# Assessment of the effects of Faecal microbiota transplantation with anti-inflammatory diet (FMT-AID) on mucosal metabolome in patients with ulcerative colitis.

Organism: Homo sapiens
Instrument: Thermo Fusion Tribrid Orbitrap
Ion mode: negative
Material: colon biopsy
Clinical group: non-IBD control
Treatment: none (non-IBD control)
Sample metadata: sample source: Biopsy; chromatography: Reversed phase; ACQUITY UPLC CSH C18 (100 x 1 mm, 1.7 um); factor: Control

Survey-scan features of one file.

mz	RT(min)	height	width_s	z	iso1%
433.1232	4.27	1.2e4	7	-	-
188.0565	4.27	1.0e4	18	-	-
187.0612	4.27	9.0e3	21	-	-
405.0319	4.27	8.5e3	20	-	-
218.9635	4.27	6.8e3	14	-	-
588.0753	4.27	6.1e3	16	-	-
353.9957	4.27	6.0e3	21	-	-
102.0195	4.30	1.7e4	419	-	-
414.1996	4.30	1.3e4	13	-	-
279.0988	4.30	1.3e4	9	-	-
400.1113	4.30	1.3e4	30	-	-
89.0336	4.30	1.2e4	46	-	-
367.0104	4.30	1.1e4	153	-	-
85.0293	4.30	8.6e3	60	-	-
587.0300	4.30	7.1e3	11	-	-
190.9460	4.30	5.7e3	21	-	-
369.0057	4.33	7.7e4	188	-	-
277.0865	4.33	5.3e4	9	-	-
261.0552	4.33	3.1e4	7	-	-
354.1057	4.33	2.9e4	30	-	-
112.9991	4.33	2.6e4	115	-	-
238.9129	4.33	2.3e4	41	-	-
205.0354	4.33	1.7e4	84	-	-
338.0478	4.33	1.6e4	45	-	-
355.1248	4.33	1.4e4	7	-	-
497.9922	4.33	1.3e4	18	-	-
428.0591	4.33	1.3e4	20	-	-
173.1183	4.33	8.5e3	89	-	-
100.0038	4.33	8.0e3	18	-	-
270.1462	4.33	7.8e3	13	-	-
540.9574	4.33	7.8e3	11	-	-
199.0976	4.33	7.3e3	53	-	-
112.9882	4.33	6.3e3	12	-	-
245.1144	4.36	8.8e4	11	1	11
244.1304	4.36	5.2e4	20	1	12
388.0653	4.36	3.2e4	323	-	-
204.9425	4.36	3.1e4	105	-	-
138.9874	4.36	2.8e4	140	-	-
217.1194	4.36	2.4e4	23	-	-
351.0560	4.36	2.3e4	13	-	-
158.9409	4.36	2.0e4	146	-	-
379.9900	4.36	1.1e4	14	-	-
351.0054	4.36	1.1e4	11	-	-
184.9930	4.36	9.6e3	39	-	-
278.0522	4.36	9.3e3	9	-	-
137.9910	4.36	7.6e3	23	-	-
162.9823	4.36	5.8e3	13	-	-
354.9998	4.39	6.6e4	13	-	-
474.0733	4.39	6.1e4	9	1	25
362.0172	4.39	6.1e4	13	1	12
300.0467	4.39	4.5e4	13	-	-
428.0679	4.39	3.1e4	9	-	-
430.0046	4.39	2.9e4	14	-	-
404.9822	4.39	2.7e4	14	-	-
249.0494	4.39	2.5e4	11	-	-
422.9874	4.39	2.2e4	18	-	-
376.9817	4.39	2.0e4	14	-	-
310.0022	4.39	2.0e4	16	-	-
368.0342	4.39	1.8e4	13	-	-
358.9768	4.39	1.8e4	14	-	-
542.0608	4.39	1.5e4	9	-	-
360.9563	4.39	1.4e4	13	-	-
313.9980	4.39	1.4e4	13	-	-
431.0761	4.39	1.3e4	9	-	-
472.9697	4.39	1.3e4	14	-	-
246.9944	4.39	1.3e4	9	-	-
402.1996	4.39	1.1e4	16	-	-
112.9877	4.39	1.1e4	9	-	-
263.9971	4.39	1.0e4	7	-	-
318.0100	4.39	1.0e4	7	-	-
265.0044	4.39	9.7e3	13	-	-
633.0871	4.39	9.7e3	41	-	-
306.9990	4.39	8.5e3	14	-	-
444.9692	4.39	8.4e3	9	-	-
147.0450	4.39	8.1e3	13	-	-
484.9577	4.39	7.2e3	11	-	-
237.9166	4.39	6.6e3	14	-	-
159.9390	4.42	9.1e4	261	-	-
298.0699	4.42	3.9e4	68	-	-
312.0025	4.42	3.8e4	13	-	-
192.0336	4.42	2.8e4	11	-	-
282.0362	4.42	1.9e4	272	-	-
655.1138	4.42	1.5e4	9	-	-
423.9879	4.42	1.0e4	13	-	-
115.0206	4.42	1.0e4	68	-	-
173.0455	4.42	9.5e3	45	-	-
91.0066	4.42	9.2e3	11	-	-
460.2415	4.42	8.7e3	13	-	-
114.0559	4.42	7.7e3	48	-	-
312.1179	4.42	7.3e3	13	-	-
491.9757	4.42	6.8e3	13	-	-
183.0663	4.42	5.9e3	23	-	-
161.9356	4.45	4.1e4	259	1	17
158.0458	4.45	1.8e4	48	-	-
300.1818	4.45	1.7e4	9	-	-
609.1080	4.45	1.5e4	9	-	-
160.9391	4.45	1.4e4	105	-	-
296.1003	4.45	1.3e4	14	-	-
208.9340	4.45	9.1e3	66	-	-
90.7728	4.45	9.0e3	11	-	-
91.2350	4.45	8.7e3	9	-	-
422.0261	4.48	9.7e4	9	-	-
190.0179	4.48	4.9e4	23	-	-
395.0071	4.48	3.8e4	7	-	-
418.0136	4.48	2.7e4	7	-	-
91.0133	4.48	2.1e4	16	-	-
490.9824	4.48	1.5e4	7	-	-
497.1021	4.48	1.4e4	18	-	-
215.0520	4.48	1.3e4	337	-	-
162.9337	4.48	1.3e4	25	-	-
414.2725	4.48	1.1e4	12	-	-
306.1383	4.48	1.1e4	20	-	-
260.0237	4.48	7.8e3	7	-	-
116.9312	4.48	7.6e3	9	-	-
667.0926	4.51	5.9e4	123	-	-
366.1309	4.51	3.5e4	9	-	-
196.9855	4.51	2.7e4	171	-	-
97.0657	4.51	1.9e4	9	-	-
227.0537	4.51	1.5e4	9	-	-
284.1618	4.51	1.3e4	13	-	-
301.1519	4.51	1.2e4	18	-	-
440.2882	4.51	1.1e4	12	-	-
344.0403	4.51	1.0e4	82	-	-
659.1472	4.51	9.2e3	11	-	-
116.9425	4.51	8.5e3	69	-	-
302.1183	4.51	7.3e3	9	-	-
476.0934	4.54	3.4e4	32	1	18
98.0246	4.54	1.4e4	380	-	-
258.1461	4.54	1.3e4	21	-	-
426.0225	4.54	1.1e4	130	-	-
89.0152	4.54	1.0e4	20	-	-
336.8908	4.54	8.4e3	48	-	-
287.0887	4.57	6.3e4	9	-	-
294.0846	4.57	2.8e4	7	-	-
277.0599	4.57	1.6e4	11	-	-
304.0789	4.57	1.6e4	9	-	-
112.0402	4.57	1.5e4	59	-	-
278.1148	4.57	1.5e4	13	-	-
368.0095	4.57	1.1e4	137	-	-
277.8769	4.57	7.6e3	66	-	-
112.9720	4.57	7.6e3	43	-	-
137.0355	4.57	7.0e3	60	-	-
168.9906	4.57	5.9e3	16	-	-
164.0352	4.60	4.2e4	11	-	-
91.0131	4.60	3.5e4	11	-	-
673.0796	4.60	2.2e4	46	-	-
241.0831	4.60	1.6e4	14	-	-
159.0298	4.60	1.0e4	350	-	-
240.9030	4.60	7.9e3	76	-	-
316.5319	4.60	7.5e3	25	-	-
167.0349	4.60	7.3e3	37	-	-
360.9709	4.60	6.8e3	27	-	-
284.9913	4.60	6.2e3	16	-	-
139.0148	4.60	5.9e3	30	-	-
345.9994	4.60	5.1e3	18	-	-
326.1247	4.63	5.4e4	12	1	16
146.9232	4.63	3.2e4	34	-	-
201.1245	4.63	2.7e4	21	-	-
262.0392	4.63	1.0e4	7	-	-
98.9642	4.63	9.0e3	291	-	-
150.0262	4.63	7.6e3	28	-	-
368.9996	4.63	7.1e3	32	-	-
248.0783	4.63	6.2e3	12	-	-
297.9009	4.63	5.6e3	18	-	-
91.0049	4.66	5.7e4	29	-	-
595.1424	4.66	4.2e4	11	1	23
611.1370	4.66	2.4e4	14	-	-
423.0019	4.66	2.2e4	45	-	-
447.1921	4.66	1.6e4	9	-	-
154.9750	4.66	1.3e4	71	-	-
173.5389	4.66	1.2e4	71	-	-
438.0747	4.66	1.1e4	41	-	-
279.1352	4.66	8.0e3	12	-	-
320.8865	4.66	7.0e3	34	-	-
384.8750	4.66	6.7e3	18	-	-
126.0195	4.69	1.3e4	272	-	-
309.8702	4.69	1.1e4	147	-	-
382.1600	4.69	7.1e3	9	-	-
311.9346	4.69	5.6e3	11	-	-
314.1724	4.72	5.7e4	16	1	17
90.9938	4.72	4.5e4	21	-	-
187.1088	4.72	2.9e4	20	-	-
225.0882	4.72	2.4e4	9	-	-
89.0148	4.72	1.2e4	55	-	-
143.9352	4.72	9.7e3	130	-	-
201.9061	4.72	7.6e3	18	-	-
150.9807	4.72	7.4e3	53	-	-
265.8511	4.72	6.8e3	12	-	-
420.8414	4.72	6.8e3	21	-	-
309.1091	4.75	7.6e4	9	-	-
91.0119	4.75	2.8e4	12	-	-
325.8623	4.75	1.8e4	211	-	-
449.5881	4.75	1.8e4	16	-	-
118.9326	4.75	1.3e4	446	-	-
329.1833	4.75	1.2e4	12	-	-
347.0033	4.75	1.2e4	156	-	-
143.9331	4.75	8.6e3	144	-	-
112.0515	4.75	6.9e3	36	-	-
237.0617	4.75	5.5e3	20	-	-
100.9257	4.75	5.4e3	23	-	-
572.1152	4.78	9.0e4	21	1	20
164.9474	4.78	7.7e4	325	-	-
267.0737	4.78	3.0e4	11	-	-
231.1352	4.78	1.3e4	20	-	-
398.0485	4.78	1.0e4	59	-	-
145.9416	4.78	7.9e3	83	-	-
588.0755	4.78	7.7e3	44	-	-
357.8732	4.78	7.0e3	46	-	-
311.8337	4.78	7.0e3	21	-	-
309.8566	4.78	6.8e3	50	-	-
91.0130	4.81	3.8e4	14	-	-
186.9295	4.81	3.5e4	201	-	-
403.1448	4.81	2.7e4	14	-	-
221.0933	4.81	1.9e4	11	-	-
651.3001	4.81	1.9e4	9	-	-
462.0671	4.81	1.0e4	211	-	-
241.8922	4.81	8.9e3	75	-	-
225.1133	4.81	6.6e3	23	-	-
439.8887	4.81	5.7e3	18	-	-
146.9232	4.84	3.5e4	20	-	-
454.2310	4.84	2.6e4	12	-	-
368.1693	4.84	2.0e4	7	-	-
156.0665	4.84	2.0e4	382	-	-
222.9848	4.84	1.6e4	307	-	-
300.1818	4.84	1.5e4	7	-	-
79.9572	4.84	6.9e3	36	-	-
337.8886	4.84	6.1e3	20	-	-
231.8714	4.84	5.9e3	16	-	-
91.0011	4.87	3.6e4	7	-	-
351.9975	4.87	1.5e4	211	-	-
153.0192	4.87	1.2e4	183	-	-
135.9019	4.87	8.0e3	203	-	-
445.1042	4.87	7.8e3	9	-	-
325.9012	4.87	7.1e3	41	-	-
91.0990	4.87	6.9e3	222	-	-
224.9994	4.87	6.2e3	18	-	-
259.1301	4.90	2.7e4	12	-	-
404.0155	4.90	2.0e4	7	-	-
387.0253	4.90	2.0e4	5	-	-
245.1144	4.90	1.3e4	7	-	-
473.2368	4.90	9.8e3	11	-	-
448.0877	4.90	9.2e3	59	-	-
403.8787	4.90	8.7e3	124	-	-
356.8308	4.90	8.1e3	46	-	-
127.0035	4.90	7.7e3	92	-	-
103.9201	4.90	5.6e3	21	-	-
183.0663	4.90	5.5e3	20	-	-
286.0910	4.93	7.4e4	9	-	-
91.0133	4.93	4.3e4	14	-	-
352.1040	4.93	2.4e4	12	-	-
345.1782	4.93	2.4e4	21	-	-
464.2502	4.93	1.9e4	9	-	-
207.0874	4.93	1.8e4	9	-	-
354.0785	4.93	1.4e4	7	-	-
162.9337	4.93	1.3e4	55	-	-
396.1270	4.96	2.8e4	9	-	-
457.5859	4.96	1.3e4	48	-	-
708.3217	4.96	1.2e4	9	-	-
385.1733	4.96	8.2e3	7	-	-
306.9192	4.96	7.1e3	23	-	-
162.9823	4.96	6.5e3	21	-	-
164.8954	4.96	6.5e3	20	-	-
97.9593	4.96	6.4e3	21	-	-
132.0123	4.96	6.3e3	43	-	-
417.1241	4.98	2.8e4	14	-	-
549.0879	4.98	1.5e4	66	-	-
275.0888	4.98	1.3e4	7	-	-
184.0615	4.98	9.5e3	398	-	-
112.9877	4.98	8.9e3	20	-	-
100.0038	4.98	8.6e3	170	-	-
201.0769	4.98	6.3e3	14	-	-
102.9486	4.98	5.8e3	18	-	-
368.8898	4.98	5.5e3	32	-	-
114.9339	5.01	6.4e4	478	-	-
244.1304	5.01	8.9e3	14	-	-
225.0171	5.01	7.9e3	238	-	-
329.8386	5.01	7.6e3	18	-	-
589.1134	5.01	7.6e3	30	-	-
310.9370	5.01	7.2e3	53	-	-
174.9604	5.01	7.1e3	27	-	-
576.8641	5.01	7.1e3	43	-	-
322.9046	5.01	6.9e3	28	-	-
385.8677	5.01	6.7e3	20	-	-
295.0760	5.04	4.2e4	7	-	-
430.2310	5.04	1.7e4	14	-	-
249.0705	5.04	1.3e4	7	-	-
161.0818	5.04	9.8e3	28	-	-
142.9532	5.04	8.1e3	44	-	-
283.9136	5.04	7.9e3	41	-	-
222.9498	5.04	7.7e3	44	-	-
184.9930	5.04	7.3e3	57	-	-
163.8973	5.04	6.7e3	32	-	-
155.0713	5.04	6.6e3	52	-	-
727.4004	5.07	1.1e4	7	-	-
173.5396	5.07	1.1e4	11	-	-
421.8837	5.07	1.0e4	52	-	-
237.9078	5.07	8.9e3	176	-	-
186.9037	5.07	7.8e3	28	-	-
180.9125	5.10	1.1e4	178	-	-
288.1568	5.10	1.1e4	20	-	-
154.0509	5.10	1.1e4	321	-	-
208.9346	5.10	1.1e4	59	-	-
779.3590	5.10	1.1e4	7	-	-
385.2095	5.10	9.7e3	11	-	-
309.1130	5.10	9.0e3	43	-	-
330.8994	5.10	6.7e3	23	-	-
208.0544	5.10	6.1e3	27	-	-
153.0556	5.10	5.9e3	20	-	-
588.1102	5.13	3.1e4	39	-	-
289.8856	5.13	1.7e4	201	-	-
443.8656	5.13	9.8e3	195	-	-
415.2315	5.13	6.9e3	9	-	-
96.9616	5.13	6.8e3	21	-	-
251.1039	5.16	3.5e4	11	-	-
248.9001	5.16	2.5e4	213	-	-
452.9230	5.16	9.8e3	48	-	-
286.9699	5.16	9.6e3	57	-	-
114.0559	5.16	8.0e3	14	-	-
433.8717	5.16	7.3e3	52	-	-
201.1132	5.16	6.6e3	11	-	-
427.8587	5.16	6.6e3	23	-	-
162.9396	5.16	5.8e3	9	-	-
176.0386	5.19	2.9e4	11	-	-
628.0704	5.19	2.2e4	124	-	-
583.2739	5.19	2.0e4	11	-	-
332.1253	5.19	1.8e4	7	-	-
437.8486	5.19	1.1e4	50	-	-
359.8526	5.19	8.3e3	53	-	-
100.9258	5.19	7.2e3	12	-	-
420.2508	5.19	6.3e3	16	-	-
337.8885	5.19	6.2e3	18	-	-
237.0617	5.19	6.1e3	28	-	-
297.9008	5.19	6.1e3	16	-	-
249.9641	5.19	5.5e3	14	-	-
676.0926	5.19	5.2e3	11	-	-
189.0768	5.22	2.1e4	11	-	-
335.1363	5.22	8.2e3	14	-	-
384.8751	5.22	7.0e3	18	-	-
198.8853	5.22	5.6e3	27	-	-
248.9095	5.22	5.0e3	9	-	-
90.9938	5.25	4.8e4	30	-	-
272.1618	5.25	3.6e4	12	-	-
364.1533	5.25	1.2e4	7	-	-
89.0150	5.25	1.2e4	34	-	-
112.9721	5.25	9.6e3	25	-	-
315.1676	5.25	9.1e3	11	-	-
116.9143	5.25	8.6e3	25	-	-
113.0606	5.25	8.5e3	256	-	-
396.8914	5.25	7.3e3	37	-	-
174.9303	5.25	6.8e3	21	-	-
159.9793	5.25	5.5e3	12	-	-
185.0431	5.28	3.5e4	9	-	-
146.9232	5.28	3.1e4	21	-	-
187.0612	5.28	1.5e4	12	-	-
308.1254	5.28	1.4e4	9	-	-
326.9038	5.28	1.1e4	46	-	-
450.0885	5.28	1.1e4	9	-	-
136.0403	5.28	1.0e4	337	-	-
316.1517	5.28	9.6e3	16	-	-
289.9345	5.28	7.4e3	23	-	-
246.9366	5.28	7.1e3	34	-	-
306.9192	5.28	6.9e3	7	-	-
221.0932	5.31	1.7e4	11	-	-
175.0611	5.31	1.5e4	23	-	-
180.0302	5.31	1.5e4	433	-	-
395.1575	5.31	1.0e4	11	-	-
183.0662	5.31	7.3e3	34	-	-
283.9135	5.31	7.2e3	66	-	-
90.7729	5.31	6.7e3	12	-	-
167.0325	5.34	7.2e4	9	-	-
144.0665	5.34	5.6e4	421	-	-
213.0381	5.34	4.4e4	9	-	-
235.0201	5.34	3.4e4	7	-	-
229.0031	5.34	2.7e4	9	-	-
83.0500	5.34	2.1e4	9	-	-
101.0606	5.34	1.9e4	11	-	-
296.9906	5.34	1.4e4	7	-	-
201.0768	5.34	6.6e3	14	-	-
91.0050	5.37	6.0e4	30	-	-
91.0005	5.37	2.5e4	9	-	-
304.5263	5.37	6.3e3	28	-	-
339.0576	5.40	9.6e4	11	1	14
333.0408	5.40	8.8e4	11	-	-
401.0282	5.40	3.5e4	11	-	-
394.0107	5.40	3.2e4	9	-	-
348.0052	5.40	2.8e4	7	-	-
407.0451	5.40	2.3e4	9	-	-
469.0155	5.40	1.9e4	7	-	-
351.0135	5.40	1.6e4	7	-	-
443.9932	5.40	1.4e4	7	-	-
537.0028	5.40	1.2e4	7	-	-
329.0288	5.40	1.1e4	7	-	-
235.1089	5.40	1.0e4	9	-	-
689.0745	5.40	1.0e4	119	-	-
115.0206	5.40	8.8e3	14	-	-
293.0522	5.40	7.4e3	7	-	-
190.9460	5.40	6.8e3	25	-	-
132.0123	5.40	6.3e3	12	-	-
96.9617	5.40	5.2e3	16	-	-
456.2103	5.43	1.7e4	9	-	-
